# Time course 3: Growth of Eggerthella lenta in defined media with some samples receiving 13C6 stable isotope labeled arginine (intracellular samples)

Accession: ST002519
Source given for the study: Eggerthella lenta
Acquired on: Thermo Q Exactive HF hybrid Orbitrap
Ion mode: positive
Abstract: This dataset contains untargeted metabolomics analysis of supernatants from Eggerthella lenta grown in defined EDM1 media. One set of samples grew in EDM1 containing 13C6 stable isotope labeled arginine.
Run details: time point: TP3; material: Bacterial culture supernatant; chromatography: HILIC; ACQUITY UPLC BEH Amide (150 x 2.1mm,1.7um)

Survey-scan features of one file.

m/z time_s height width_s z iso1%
117.1387 414 6.8e4 54 - -
127.0867 414 6.6e4 22 - -
77.0374 414 6.8e4 38 - -
215.1046 415 8.9e4 11 - -
214.0706 416 3.5e5 3 - -
214.1123 416 2.3e5 4 - -
291.9753 416 1.7e5 4 - -
142.0036 416 1.6e5 4 - -
131.6757 416 1.2e5 2 - -
132.5297 416 1.2e5 5 - -
543.8597 416 6.0e4 2 - -
209.0923 416 5.3e4 17 - -
116.0683 416 5.2e4 5 - -
196.1875 416 4.4e4 17 - -
345.1847 417 4.6e5 4 1 21
214.1455 417 2.9e5 11 - -
280.8187 417 1.5e5 7 - -
214.1156 417 1.5e5 8 - -
114.8929 417 1.2e5 10 - -
232.0274 417 1.2e5 6 - -
282.8163 417 9.6e4 5 - -
69.0701 417 8.8e4 4 - -
173.1285 417 6.6e4 5 - -
627.8212 417 6.4e4 4 - -
75.0317 417 5.4e4 3 - -
375.9366 417 5.1e4 3 - -
196.2198 417 4.3e4 12 - -
439.0336 417 6.7e4 6 - -
88.0758 418 3.8e5 7 - -
112.8959 418 3.4e5 10 - -
90.0551 419 3.9e5 28 - -
132.1115 419 3.3e5 4 - -
70.0653 419 2.8e5 10 - -
214.1089 419 2.8e5 5 - -
176.0916 419 9.8e4 4 - -
212.8525 419 6.3e4 9 - -
214.0543 419 6.0e4 26 - -
119.0857 420 5.8e4 16 - -
353.9442 420 5.3e4 7 - -
70.0653 420 2.9e5 5 - -
